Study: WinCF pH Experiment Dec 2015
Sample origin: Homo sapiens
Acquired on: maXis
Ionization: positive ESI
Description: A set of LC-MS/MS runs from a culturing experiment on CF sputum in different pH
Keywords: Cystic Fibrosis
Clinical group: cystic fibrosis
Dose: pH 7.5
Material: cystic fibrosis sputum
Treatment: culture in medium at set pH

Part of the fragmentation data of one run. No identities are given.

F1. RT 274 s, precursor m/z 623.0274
Ion m/z: 103.125 113.070 129.109 136.072 159.110 185.125 211.141 215.139 218.088 235.106 282.143 325.175 356.243 357.167 371.192 372.187 405.822 448.270 476.011 540.004 555.951 619.959
Relative intensity: 399 352 485 370 462 404 433 347 370 347 410 404 341 370 393 572 526 352 370 999 364 462

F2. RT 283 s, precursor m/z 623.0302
Ion m/z: 129.101 130.067 152.039 157.101 159.110 173.091 211.076 229.146 242.204 280.130 293.096 296.872 298.103 323.078 329.217 340.116 345.202 486.508 538.910 540.007 607.950 623.033
Relative intensity: 478 514 492 456 434 535 514 449 463 500 442 449 492 456 442 449 434 470 521 753 550 999

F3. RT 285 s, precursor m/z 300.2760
Ion m/z: 103.071 105.077 120.077 123.115 125.091 129.104 133.067 135.074 140.142 141.143 171.135 177.155 196.178 209.156 212.999 230.116 244.216 245.068 253.163 263.257 263.733 280.147
Relative intensity: 149 137 147 248 121 147 141 121 999 223 156 125 139 215 121 137 127 121 127 158 223 129

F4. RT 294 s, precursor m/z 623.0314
Ion m/z: 132.103 175.084 185.959 226.111 252.938 267.167 290.024 306.851 312.167 321.073 321.141 339.230 342.121 383.009 385.183 404.986 471.706 477.992 540.009 558.026 620.362 623.030
Relative intensity: 235 244 344 226 253 267 294 267 298 240 231 330 276 362 226 240 285 240 267 271 262 999

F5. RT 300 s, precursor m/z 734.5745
Ion m/z: 159.070 182.076 183.986 184.072 185.080 215.122 227.105 239.237 244.089 253.141 302.147 373.114 388.209 412.029 419.687 427.370 465.321 518.244 533.892 548.245 552.849 691.352
Relative intensity: 112 112 108 999 120 194 103 153 105 105 132 132 128 132 106 116 126 103 101 108 106 110

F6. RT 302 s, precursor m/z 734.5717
Ion m/z: 120.079 136.074 159.080 165.088 171.020 173.093 184.072 185.079 199.109 209.151 215.125 245.186 318.198 332.153 353.095 389.004 395.263 434.265 502.270 537.761 589.560 734.568
Relative intensity: 132 112 112 154 138 108 999 108 110 181 130 116 118 114 177 114 106 146 146 122 114 134

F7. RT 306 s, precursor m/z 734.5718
Ion m/z: 184.072 185.072 198.050 204.148 241.082 251.098 254.829 298.052 306.106 354.236 384.095 406.940 473.179 496.323 498.349 522.769 562.222 566.728 613.272 615.046 712.688 734.572
Relative intensity: 999 105 99 133 156 137 126 115 147 115 110 99 112 108 101 140 117 126 110 131 117 142

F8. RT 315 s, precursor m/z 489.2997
Ion m/z: 137.105 145.100 168.986 177.100 197.136 231.082 256.142 282.203 290.136 309.276 313.151 338.268 395.690 413.267 414.264 427.288 452.260 452.290 453.997 470.283 471.280 489.301
Relative intensity: 99 95 106 111 130 84 99 80 94 80 109 82 85 506 102 102 87 95 87 206 169 999

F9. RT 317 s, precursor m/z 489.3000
Ion m/z: 111.079 119.077 140.066 142.025 181.117 194.095 207.112 226.180 227.143 253.077 278.170 295.203 339.248 347.140 372.223 385.210 413.266 436.247 452.253 470.288 471.282 489.300
Relative intensity: 601 527 444 426 509 768 555 805 481 648 500 860 592 555 620 435 610 490 490 453 657 999

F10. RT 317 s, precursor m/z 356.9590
Ion m/z: 81.020 95.090 105.034 115.089 120.018 145.990 156.115 165.073 168.993 169.024 169.994 171.093 189.946 195.082 197.125 199.929 209.100 213.178 223.102 251.058 269.192 275.999
Relative intensity: 92 86 315 108 109 73 96 68 999 233 110 68 73 124 74 76 86 68 83 77 68 103

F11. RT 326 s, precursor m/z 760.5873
Ion m/z: 129.052 159.075 184.071 185.077 186.081 186.222 216.102 217.068 232.080 263.150 309.090 352.106 373.163 380.119 402.206 437.186 505.103 519.121 595.881 642.934 757.559 760.579
Relative intensity: 147 180 999 246 189 117 184 129 136 145 127 120 127 117 115 214 152 138 140 129 150 163

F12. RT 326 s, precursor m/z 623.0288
Ion m/z: 103.121 121.099 142.939 165.093 207.983 246.917 271.130 276.112 282.109 282.166 311.257 324.240 351.327 400.752 403.107 446.030 446.255 495.114 540.012 560.898 621.288 623.037
Relative intensity: 473 473 429 500 543 605 587 429 482 447 473 447 561 648 561 482 666 517 622 500 438 999

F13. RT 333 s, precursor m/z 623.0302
Ion m/z: 136.062 168.991 184.069 221.075 245.055 251.136 276.263 289.943 307.192 326.065 337.110 352.830 380.837 382.281 447.210 462.329 472.159 502.025 539.982 541.011 621.387 623.023
Relative intensity: 602 582 640 611 524 534 514 563 543 524 514 572 505 563 611 592 543 514 534 505 611 999

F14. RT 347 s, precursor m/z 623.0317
Ion m/z: 127.041 136.076 157.088 204.099 217.173 236.049 296.143 299.347 339.288 437.190 437.223 440.071 444.334 464.197 494.203 500.819 523.133 541.007 541.367 558.039 589.401 623.035
Relative intensity: 647 389 470 404 588 573 404 448 463 654 434 419 456 412 595 507 478 397 456 441 558 999

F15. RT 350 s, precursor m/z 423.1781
Ion m/z: 119.081 125.064 135.115 139.147 142.938 160.901 160.946 162.058 185.994 199.070 211.021 223.090 234.059 239.012 247.110 269.182 289.933 295.197 311.117 320.230 331.208 367.258
Relative intensity: 115 150 168 119 999 150 136 129 117 124 112 147 136 143 115 126 112 161 150 136 119 147

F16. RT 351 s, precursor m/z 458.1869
Ion m/z: 104.109 119.012 119.083 154.934 175.092 219.960 249.071 298.979 303.232 319.189 320.192 335.214 337.203 338.200 339.205 344.873 355.175 355.217 355.325 363.064 384.313 397.190
Relative intensity: 114 104 207 100 102 125 104 100 112 999 214 128 832 258 97 169 98 135 97 116 95 97

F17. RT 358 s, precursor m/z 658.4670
Ion m/z: 118.086 155.027 173.086 173.120 179.138 187.143 244.261 244.309 245.263 246.264 251.108 252.086 299.183 306.757 380.163 437.190 456.410 471.146 501.799 521.458 541.110 607.267
Relative intensity: 85 76 72 62 64 62 999 80 322 78 78 67 67 76 83 104 86 63 74 64 89 63

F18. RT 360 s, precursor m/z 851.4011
Ion m/z: 153.085 184.071 185.074 201.109 219.114 247.251 268.280 283.296 359.169 366.150 433.234 437.194 437.315 438.197 439.205 441.194 469.085 503.127 530.512 572.203 600.968 627.065
Relative intensity: 92 198 87 124 107 87 87 99 99 97 90 999 90 329 131 97 89 99 89 97 89 90

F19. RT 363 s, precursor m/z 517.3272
Ion m/z: 103.124 104.110 119.082 135.085 159.841 184.071 187.976 202.077 204.051 217.033 238.196 249.011 272.976 279.192 288.280 295.135 339.226 358.153 365.181 399.142 478.312 481.296
Relative intensity: 221 120 291 110 102 999 112 120 112 159 106 110 106 120 128 106 120 128 110 122 108 108

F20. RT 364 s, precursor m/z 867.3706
Ion m/z: 453.166 454.172 455.167
Relative intensity: 999 304 135

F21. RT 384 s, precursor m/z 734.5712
Ion m/z: 104.108 184.042 184.071 185.077 201.086 228.121 231.049 280.160 319.190 333.324 337.255 342.213 352.255 387.883 428.727 437.195 438.189 496.739 591.577 621.700 637.276 732.185
Relative intensity: 65 60 999 101 66 64 62 73 73 72 77 59 67 59 65 211 66 77 74 67 68 64

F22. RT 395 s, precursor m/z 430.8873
Ion m/z: 98.984 131.086 133.059 135.083 136.053 145.053 156.063 167.141 188.137 198.969 212.923 229.005 229.077 234.129 246.006 308.252 319.195 329.182 376.277 406.147 429.197 429.366
Relative intensity: 999 107 186 122 115 159 111 127 115 105 135 109 120 133 103 122 198 127 107 109 124 127

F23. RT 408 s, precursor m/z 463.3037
Ion m/z: 93.070 95.089 104.105 109.075 122.116 129.143 140.146 145.098 149.025 176.067 184.072 199.098 206.050 207.096 212.155 251.203 261.039 307.217 310.953 345.191 411.305 463.303
Relative intensity: 122 138 136 125 147 154 160 125 145 129 125 122 209 145 154 136 127 127 138 127 169 999

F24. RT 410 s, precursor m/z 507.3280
Ion m/z: 107.087 109.102 134.094 155.013 164.986 165.080 167.079 173.114 181.109 184.072 242.074 296.188 326.873 331.208 340.222 365.308 368.371 394.307 421.464 429.332 478.343 507.328
Relative intensity: 148 185 214 177 146 165 187 156 185 236 143 148 165 153 229 260 156 143 170 141 182 999

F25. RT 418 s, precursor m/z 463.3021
Ion m/z: 91.061 104.108 120.088 122.090 129.137 131.086 165.091 178.061 184.069 210.091 222.018 243.285 270.280 281.172 310.315 312.272 316.208 344.833 362.243 371.284 412.296 463.304
Relative intensity: 119 176 187 92 107 119 95 105 114 93 193 112 139 95 93 153 137 95 139 97 129 999

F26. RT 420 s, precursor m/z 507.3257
Ion m/z: 77.888 95.063 97.066 98.036 104.108 149.134 165.117 184.069 195.006 201.083 241.978 242.294 258.108 264.273 268.270 321.234 393.187 444.252 462.284 462.354 505.386 507.332
Relative intensity: 105 92 92 98 331 96 93 296 104 93 104 93 115 131 93 98 104 142 95 98 128 999

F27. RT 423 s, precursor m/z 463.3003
Ion m/z: 109.102 112.081 112.110 129.138 137.136 151.080 153.129 155.084 157.078 158.031 174.133 184.084 210.096 215.081 230.143 252.145 294.224 327.193 393.211 406.187 429.345 463.299
Relative intensity: 85 85 144 168 78 88 85 115 81 94 95 118 111 81 79 134 81 102 81 92 96 999

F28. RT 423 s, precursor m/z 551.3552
Ion m/z: 124.128 184.074 195.988 199.143 231.094 233.023 251.161 252.158 254.106 258.292 266.054 270.319 271.313 284.244 321.226 339.204 367.320 372.289 420.310 479.340 525.277 551.359
Relative intensity: 134 184 144 117 117 119 146 121 119 150 134 119 121 144 115 115 184 115 181 117 134 999

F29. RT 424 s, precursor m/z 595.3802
Ion m/z: 109.110 133.060 164.920 184.071 223.084 269.724 275.141 292.227 301.139 311.194 317.103 317.204 318.209 324.251 325.118 325.276 338.205 391.686 395.472 477.214 495.251 595.382
Relative intensity: 157 128 155 219 137 128 192 130 314 153 128 515 183 186 150 172 153 126 144 157 159 999

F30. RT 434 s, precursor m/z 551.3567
Ion m/z: 113.964 130.055 135.063 146.158 173.128 184.073 212.083 242.306 249.203 258.102 263.202 265.270 267.151 270.315 310.343 323.261 331.208 339.227 340.220 450.239 506.354 551.358
Relative intensity: 140 161 120 159 108 348 108 120 118 140 132 108 118 185 118 140 130 122 120 140 132 999

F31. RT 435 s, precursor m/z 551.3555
Ion m/z: 104.106 116.075 126.082 146.981 158.960 170.148 184.071 208.836 249.184 258.278 271.318 310.764 322.248 324.264 328.198 330.146 330.250 337.216 349.176 368.326 415.373 551.354
Relative intensity: 177 112 115 104 110 102 267 115 165 108 154 112 126 117 119 112 155 117 110 159 119 999

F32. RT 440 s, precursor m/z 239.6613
Ion m/z: 91.052 95.086 105.034 110.101 113.064 123.116 135.120 143.069 149.098 151.090 151.109 157.091 165.102 173.135 183.091 185.143 186.124 203.114 203.830 204.119 212.138 218.131
Relative intensity: 224 217 239 231 235 213 250 239 206 253 264 246 275 206 242 305 220 235 389 349 239 999

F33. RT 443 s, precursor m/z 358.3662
Ion m/z: 97.013 97.103 106.088 107.085 109.102 128.980 169.117 182.003 184.072 189.133 196.105 198.901 280.299 294.128 299.271 302.243 305.250 314.224 338.337 339.334 340.358 358.365
Relative intensity: 134 130 123 117 113 109 125 127 263 109 115 115 158 109 117 111 132 148 109 117 162 999

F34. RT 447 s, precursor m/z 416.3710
Ion m/z: 113.055 117.068 121.110 123.042 129.090 136.933 138.066 159.068 163.145 165.132 169.156 171.140 184.070 185.069 224.097 247.085 255.153 264.268 310.327 340.310 342.231 347.247
Relative intensity: 160 148 126 171 999 142 129 124 137 208 129 124 485 184 131 177 173 288 182 137 131 162

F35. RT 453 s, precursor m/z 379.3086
Ion m/z: 112.986 131.009 133.085 140.073 173.127 183.075 184.115 186.135 197.958 204.080 227.176 236.236 240.268 256.116 259.016 264.255 285.089 294.961 303.129 338.234 359.293 379.309
Relative intensity: 121 119 111 98 146 100 157 107 98 128 105 104 117 115 100 186 121 102 102 100 100 999

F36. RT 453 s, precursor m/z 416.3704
Ion m/z: 98.002 101.020 112.081 124.999 129.090 130.092 180.961 184.071 191.096 202.054 224.225 263.198 264.267 273.163 290.054 297.225 313.175 319.205 337.189 345.224 350.254 355.212
Relative intensity: 140 133 167 206 999 241 135 738 124 163 126 172 234 124 119 192 133 158 119 165 135 126

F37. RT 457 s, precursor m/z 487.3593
Ion m/z: 121.101 129.147 131.004 141.124 163.148 171.106 173.018 184.072 211.137 252.272 258.156 258.265 284.288 301.111 313.183 325.194 338.198 362.345 373.202 414.409 421.424 487.359
Relative intensity: 144 136 128 122 204 122 119 183 115 115 134 109 119 111 138 113 126 111 109 126 111 999

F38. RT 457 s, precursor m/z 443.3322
Ion m/z: 104.107 109.073 110.074 129.145 132.104 136.917 141.131 146.072 162.937 184.072 185.077 247.248 248.977 268.303 269.186 277.213 287.302 294.176 296.291 342.287 412.211 443.335
Relative intensity: 80 66 65 106 72 72 76 88 66 187 65 92 86 89 61 60 64 67 125 65 64 999

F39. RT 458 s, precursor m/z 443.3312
Ion m/z: 91.054 96.087 132.009 137.133 140.066 150.138 163.012 172.955 179.174 180.958 184.069 205.129 217.168 247.176 254.192 311.289 313.105 313.207 338.180 399.285 441.278 443.332
Relative intensity: 122 95 107 98 109 91 95 96 95 102 95 103 109 96 112 122 119 103 95 100 100 999

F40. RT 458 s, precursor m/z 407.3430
Ion m/z: 111.079 125.093 161.100 166.158 184.071 185.106 186.078 240.031 264.265 265.268 281.056 293.226 306.287 323.350 329.127 341.368 353.981 376.273 388.295 405.270 405.315 407.344
Relative intensity: 82 82 94 95 999 115 97 83 582 112 83 80 89 106 92 79 101 77 88 110 183 79

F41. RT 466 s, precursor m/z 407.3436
Ion m/z: 86.097 166.124 175.143 179.049 184.074 185.080 186.073 224.166 228.984 233.081 233.160 250.123 264.266 265.272 317.195 327.190 327.265 338.200 361.259 385.776 405.289 405.329
Relative intensity: 85 103 175 88 999 88 97 94 98 91 101 94 470 83 84 95 90 85 85 111 94 201

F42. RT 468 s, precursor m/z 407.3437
Ion m/z: 110.093 125.004 125.062 127.003 133.099 166.060 173.128 184.073 185.076 186.084 195.120 255.055 259.151 264.266 265.265 266.278 331.211 337.197 349.132 376.277 385.265 405.290
Relative intensity: 95 78 114 90 79 93 89 999 82 110 100 88 81 493 114 82 141 102 86 95 85 92

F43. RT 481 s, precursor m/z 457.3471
Ion m/z: 107.091 116.109 144.081 156.136 168.081 168.144 173.923 174.147 182.096 216.103 309.212 314.301 342.275 364.193 369.233 392.325 404.293 438.334 439.342 440.325 453.944 457.349
Relative intensity: 210 159 288 435 266 170 167 480 172 167 170 177 170 167 185 410 164 584 301 154 172 999

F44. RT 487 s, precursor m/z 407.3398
Ion m/z: 98.979 109.103 113.066 117.023 124.997 142.030 170.091 182.073 183.084 184.071 184.128 185.076 201.117 203.073 258.115 264.268 265.269 285.254 292.290 352.345 388.361 407.339
Relative intensity: 53 49 59 61 53 52 57 52 60 700 52 153 67 61 53 184 136 50 58 56 55 999

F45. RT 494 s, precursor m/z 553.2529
Ion m/z: 93.070 98.985 109.104 120.097 135.074 141.166 233.132 266.255 270.274 284.257 355.069 357.063 409.367 411.387 419.183 436.243 503.563 515.318 533.275 534.566 551.507 553.256
Relative intensity: 74 75 82 90 71 77 75 102 125 71 70 69 74 80 87 72 72 95 75 86 90 999

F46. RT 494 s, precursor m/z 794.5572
Ion m/z: 104.103 124.997 164.007 184.071 185.076 186.075 195.134 265.240 338.270 495.399 496.390 508.543 536.429 617.509 619.510 635.508 652.524 653.564 737.460 758.526 760.582 792.477
Relative intensity: 63 116 61 999 107 102 63 62 63 97 96 66 70 62 72 77 106 85 62 60 62 63

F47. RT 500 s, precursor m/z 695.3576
Ion m/z: 165.114 166.094 167.100 177.161 184.071 270.322 283.251 286.329 336.147 393.112 414.349 415.207 525.177 526.170 551.554 552.512 581.245 581.398 582.242 637.303 638.309 659.284
Relative intensity: 119 174 113 129 186 125 141 129 106 115 106 106 211 108 160 182 827 143 326 999 510 225

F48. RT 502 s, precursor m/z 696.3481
Ion m/z: 124.997 146.978 164.007 168.068 184.074 245.217 290.228 337.269 339.263 413.288 428.316 510.570 521.462 552.546 581.245 582.244 583.256 637.309 638.300 639.323 659.287 677.272
Relative intensity: 91 91 107 109 182 98 91 133 107 109 106 96 111 111 355 116 155 449 316 145 999 101

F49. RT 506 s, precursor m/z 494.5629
Ion m/z: 108.091 121.072 121.098 126.064 134.061 140.105 154.122 168.061 170.026 170.057 171.145 177.067 256.189 259.063 267.180 282.274 309.240 332.159 380.177 391.147 460.401 494.563
Relative intensity: 100 100 190 98 132 120 96 100 130 98 119 103 119 132 105 130 96 98 134 122 117 999

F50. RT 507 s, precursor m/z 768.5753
Ion m/z: 92.857 105.070 146.979 151.092 164.006 184.070 184.120 185.074 186.069 227.104 272.109 313.126 343.287 403.323 508.544 521.529 624.495 627.536 709.505 710.502 766.573 768.577
Relative intensity: 80 69 88 58 97 999 57 81 100 53 66 56 56 60 70 61 102 63 88 61 82 104

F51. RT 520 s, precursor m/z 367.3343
Ion m/z: 96.105 104.105 105.068 121.100 125.000 130.077 133.098 137.026 137.138 143.081 145.099 148.036 149.129 157.101 159.111 172.195 184.070 185.085 193.160 264.264 324.322 336.358
Relative intensity: 143 140 138 211 229 140 206 166 157 150 281 157 220 187 234 152 999 173 164 484 239 154

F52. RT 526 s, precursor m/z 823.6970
Ion m/z: 124.994 146.981 162.962 184.072 185.072 194.960 264.272 300.204 384.391 419.231 421.281 423.341 424.339 511.549 537.565 538.593 618.621 632.603 640.588 761.573 766.576 819.700
Relative intensity: 44 49 42 999 132 48 48 52 41 43 49 162 56 44 42 63 43 41 52 69 42 50

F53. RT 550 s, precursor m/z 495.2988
Ion m/z: 133.096 139.112 149.025 166.155 214.108 226.117 239.120 242.277 244.258 245.270 266.245 268.297 271.324 272.262 272.281 288.310 478.496 483.234 492.400 493.337 493.403 495.298
Relative intensity: 53 108 62 60 60 60 76 56 63 111 61 77 54 54 101 62 74 56 118 74 106 999

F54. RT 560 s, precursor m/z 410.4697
Ion m/z: 97.099 103.957 109.100 110.105 124.999 132.100 135.118 140.142 158.149 158.187 171.013 184.073 186.217 215.259 242.279 264.260 264.306 265.269 270.316 320.141 380.349 410.471
Relative intensity: 42 44 49 41 52 41 52 41 44 88 47 131 87 47 56 56 48 41 48 41 39 999

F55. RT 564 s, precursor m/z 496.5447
Ion m/z: 131.072 184.072 188.058 241.224 244.265 254.247 258.279 268.296 270.323 272.294 273.298 282.310 287.336 298.320 422.212 449.429 476.454 479.502 479.544 494.387 494.562 496.546
Relative intensity: 101 194 107 107 115 331 151 162 110 89 135 112 112 100 95 91 92 89 139 132 999 769

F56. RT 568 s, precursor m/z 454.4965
Ion m/z: 109.108 132.098 170.119 184.074 199.218 210.081 210.104 214.245 226.250 231.244 240.274 258.284 259.280 282.310 286.305 288.131 330.105 338.384 413.273 417.299 436.491 454.496
Relative intensity: 92 96 90 96 79 96 84 82 173 75 75 182 84 120 78 82 75 112 98 75 166 999

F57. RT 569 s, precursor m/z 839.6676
Ion m/z: 104.113 125.004 146.985 184.072 185.078 186.078 244.094 268.293 330.377 335.124 362.245 483.546 530.529 655.594 768.560 778.635 785.570 835.661 836.613 836.661 837.645 839.658
Relative intensity: 65 66 134 999 236 108 61 58 89 59 61 59 112 61 78 73 60 76 64 72 81 90

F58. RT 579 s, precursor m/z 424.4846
Ion m/z: 97.068 98.091 109.100 122.074 147.116 153.127 155.104 162.048 179.111 184.074 205.192 215.172 228.269 275.073 311.297 338.327 378.289 404.354 406.432 422.372 422.445 424.488
Relative intensity: 59 80 66 56 61 55 55 86 56 55 61 66 80 61 56 58 56 67 55 76 68 999

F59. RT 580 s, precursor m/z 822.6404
Ion m/z: 120.987 146.984 147.056 184.071 184.101 185.076 186.071 264.263 318.230 319.146 482.524 483.183 483.531 522.596 522.636 523.591 637.588 752.492 766.565 818.681 820.633 822.643
Relative intensity: 65 65 81 999 103 155 134 64 77 79 76 71 71 121 62 126 65 63 75 75 137 140

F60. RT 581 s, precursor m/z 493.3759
Ion m/z: 98.983 132.089 209.077 254.283 263.237 270.312 271.228 294.312 303.281 307.174 405.323 405.413 406.336 433.318 434.329 435.338 449.938 451.326 452.335 454.491 478.526 491.401
Relative intensity: 100 120 102 174 108 104 131 100 136 108 599 102 370 999 147 127 135 608 267 109 274 115

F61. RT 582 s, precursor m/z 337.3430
Ion m/z: 101.076 107.085 109.098 111.090 123.047 127.142 142.072 148.079 169.097 172.080 172.166 177.155 197.136 213.108 228.223 235.112 254.137 270.308 284.287 295.162 296.146 322.346
Relative intensity: 286 391 356 350 304 409 391 345 269 526 269 280 298 327 321 362 275 999 386 444 648 269

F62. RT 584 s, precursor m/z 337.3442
Ion m/z: 88.074 95.089 96.093 97.102 107.065 110.105 121.103 128.104 130.126 139.000 145.069 151.070 160.080 162.091 183.113 187.086 195.088 213.118 239.132 268.309 306.291 323.200
Relative intensity: 403 710 377 464 631 727 473 447 543 464 464 438 421 447 614 386 464 430 482 999 491 570

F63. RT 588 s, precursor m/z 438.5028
Ion m/z: 96.922 101.073 135.116 137.094 149.132 166.117 171.047 172.044 186.185 237.157 242.276 245.224 286.305 291.234 295.150 304.294 329.359 394.407 406.384 418.410 436.388 438.502
Relative intensity: 59 46 65 42 56 48 57 62 48 68 95 47 51 55 66 50 42 47 57 45 76 999
